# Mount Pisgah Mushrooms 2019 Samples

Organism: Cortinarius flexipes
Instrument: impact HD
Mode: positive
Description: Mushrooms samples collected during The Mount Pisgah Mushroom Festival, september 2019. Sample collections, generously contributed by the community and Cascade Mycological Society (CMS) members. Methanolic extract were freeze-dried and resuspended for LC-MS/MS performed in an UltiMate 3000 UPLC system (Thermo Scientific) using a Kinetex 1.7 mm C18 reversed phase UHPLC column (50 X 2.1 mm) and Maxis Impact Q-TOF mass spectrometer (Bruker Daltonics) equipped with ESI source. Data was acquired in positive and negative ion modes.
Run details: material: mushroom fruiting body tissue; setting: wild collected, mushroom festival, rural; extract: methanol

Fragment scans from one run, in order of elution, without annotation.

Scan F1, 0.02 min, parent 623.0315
- [623.0317] 100
- [540.0040] 88
- [477.9855] 34
- [558.0160] 29
- [475.9886] 18
- [393.9640] 17
- [455.9815] 14
- [415.9663] 12
- [413.9703] 10
- [541.0074] 9

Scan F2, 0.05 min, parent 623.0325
- [623.0317] 100
- [540.0043] 84
- [477.9858] 33
- [558.0155] 29
- [475.9894] 20
- [393.9627] 18
- [455.9819] 17
- [415.9673] 14
- [413.9716] 12
- [331.9446] 10

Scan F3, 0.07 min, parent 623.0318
- [623.0311] 100
- [540.0043] 79
- [477.9849] 32
- [558.0149] 22
- [475.9906] 18
- [393.9626] 17
- [455.9818] 13
- [541.0070] 11
- [413.9701] 10
- [415.9677] 9

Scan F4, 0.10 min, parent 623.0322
- [623.0322] 100
- [540.0039] 82
- [477.9852] 33
- [558.0153] 32
- [475.9890] 21
- [393.9641] 17
- [455.9832] 15
- [413.9701] 13
- [331.9433] 10
- [541.0054] 9

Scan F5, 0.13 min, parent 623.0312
- [623.0311] 100
- [540.0037] 84
- [477.9846] 28
- [558.0151] 26
- [393.9621] 19
- [475.9901] 19
- [455.9813] 15
- [415.9654] 9
- [351.9519] 8
- [413.9703] 8

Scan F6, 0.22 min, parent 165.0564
- [146.0582] 100
- [82.0351] 86
- [80.0194] 73
- [110.0340] 59
- [128.0454] 42
- [95.0328] 39
- [69.0013] 37
- [84.9302] 37
- [102.0275] 36
- [68.0177] 29

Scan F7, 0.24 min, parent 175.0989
- [70.0330] 100
- [130.0730] 24
- [116.0458] 13
- [71.0168] 5

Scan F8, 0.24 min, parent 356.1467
- [194.0840] 100
- [176.0711] 42
- [97.0007] 17
- [127.0144] 15
- [356.1459] 13
- [84.9998] 12
- [158.0601] 8
- [110.0344] 8
- [212.8354] 8
- [109.0010] 6

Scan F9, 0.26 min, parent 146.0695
- [86.0310] 100
- [87.0143] 42
- [146.0696] 13
- [111.0291] 8
- [84.0141] 6
- [128.0590] 5
- [69.0035] 5

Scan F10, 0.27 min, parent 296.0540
- [104.0802] 100
- [161.9736] 45
- [86.0673] 28
- [236.9751] 19
- [117.9795] 15
- [296.0562] 13
- [94.9030] 13
- [144.0439] 12
- [281.0972] 7
- [105.0833] 7

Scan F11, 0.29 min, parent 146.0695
- [86.0301] 100
- [146.0701] 27
- [87.0142] 25
- [69.0017] 16
- [111.0288] 16
- [70.0330] 7
- [84.0159] 4

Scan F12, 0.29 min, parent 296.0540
- [104.0802] 100
- [161.9738] 33
- [86.0668] 21
- [236.9772] 15
- [296.0527] 9
- [117.9805] 8
- [94.8999] 6
- [163.9726] 5
- [206.8674] 5

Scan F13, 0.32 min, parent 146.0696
- [86.0307] 100
- [87.0148] 41
- [69.0014] 15
- [111.0293] 14
- [146.0715] 12
- [84.0150] 8
- [128.0582] 5

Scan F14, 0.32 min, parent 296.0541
- [104.0803] 100
- [162.0547] 65
- [144.0428] 41
- [281.1008] 31
- [164.0698] 28
- [161.9731] 22
- [86.0676] 20
- [236.9771] 18
- [146.0587] 15
- [121.0031] 14

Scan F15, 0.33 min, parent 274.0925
- [254.0889] 100
- [134.0362] 39
- [166.0653] 38
- [152.0487] 37
- [103.0123] 36
- [187.0180] 29
- [236.0755] 25
- [239.0874] 22
- [255.0877] 21
- [197.0739] 18

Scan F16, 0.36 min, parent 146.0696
- [86.0306] 100
- [87.0147] 44
- [146.0697] 19
- [84.0144] 17
- [69.0020] 17
- [111.0287] 12

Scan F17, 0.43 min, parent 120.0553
- [103.0266] 100
- [77.0079] 50
- [105.0178] 39
- [91.0252] 37
- [95.0213] 30
- [120.0565] 25
- [118.0388] 11
- [104.0300] 10
- [92.0293] 7
- [93.0299] 6

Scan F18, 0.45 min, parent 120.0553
- [103.0270] 100
- [77.0078] 56
- [91.0254] 48
- [105.0174] 37
- [95.0207] 31
- [120.0560] 27
- [104.0292] 14
- [102.0196] 8
- [118.0381] 7
- [106.0186] 5

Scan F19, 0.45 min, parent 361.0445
- [84.9991] 100
- [145.0272] 79
- [120.0560] 68
- [127.0137] 52
- [96.9996] 36
- [109.0021] 35
- [160.0405] 35
- [162.0568] 31
- [121.0584] 28
- [116.0454] 27

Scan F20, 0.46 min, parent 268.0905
- [136.0380] 100
- [137.0221] 26
- [251.0878] 15
- [249.0729] 10

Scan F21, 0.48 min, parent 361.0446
- [84.9987] 100
- [120.0556] 67
- [145.0265] 62
- [127.0140] 47
- [97.0006] 28
- [121.0577] 26
- [166.0645] 24
- [244.1052] 24
- [188.0507] 23
- [109.0019] 22

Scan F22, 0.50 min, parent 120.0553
- [103.0268] 100
- [77.0085] 45
- [91.0255] 43
- [105.0175] 39
- [95.0209] 25
- [104.0296] 16
- [120.0548] 15
- [118.0389] 12
- [102.0175] 9
- [93.0381] 5

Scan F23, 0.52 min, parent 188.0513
- [118.0394] 100
- [143.0498] 59
- [115.0285] 42
- [144.0574] 28
- [146.0374] 27
- [142.0419] 23
- [91.0255] 23
- [117.0333] 22
- [142.0999] 8
- [116.0323] 8

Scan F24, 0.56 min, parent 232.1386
- [84.9989] 100
- [214.0443] 80
- [186.0472] 27
- [112.0489] 24
- [144.0782] 14
- [172.0763] 13
- [232.1372] 6
- [173.0592] 6
- [199.0802] 6
- [215.0462] 6

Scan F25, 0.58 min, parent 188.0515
- [118.0392] 100
- [143.0500] 67
- [146.0375] 35
- [115.0282] 30
- [144.0564] 29
- [142.0418] 24
- [91.0251] 18
- [117.0321] 15
- [170.0381] 14
- [116.0340] 9

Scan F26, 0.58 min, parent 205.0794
- [118.0395] 100
- [146.0372] 97
- [143.0497] 40
- [144.0578] 40
- [132.0562] 30
- [142.0410] 23
- [115.0281] 21
- [170.0388] 19
- [130.0415] 16
- [188.0511] 14

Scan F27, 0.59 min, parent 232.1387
- [84.9989] 100
- [214.0443] 42
- [186.0472] 13
- [112.0500] 13
- [173.0600] 9
- [144.0791] 8
- [172.0774] 8
- [232.1387] 7
- [86.0669] 7
- [199.0786] 6

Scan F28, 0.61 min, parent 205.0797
- [146.0374] 100
- [118.0396] 99
- [144.0577] 43
- [143.0501] 43
- [132.0562] 32
- [142.0417] 22
- [170.0398] 20
- [115.0280] 20
- [188.0512] 17
- [159.0695] 15

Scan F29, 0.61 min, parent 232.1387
- [84.9989] 100
- [214.0444] 21
- [144.0791] 12
- [215.0742] 11
- [173.0592] 11
- [186.0468] 9
- [199.0796] 9
- [232.1372] 8
- [86.0669] 7
- [112.0502] 6

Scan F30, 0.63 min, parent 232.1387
- [84.9987] 100
- [214.0445] 14
- [173.0607] 10
- [144.0789] 8
- [232.1375] 6
- [215.0750] 6
- [86.0675] 5
- [72.0489] 5
- [187.0770] 5
- [199.0804] 5
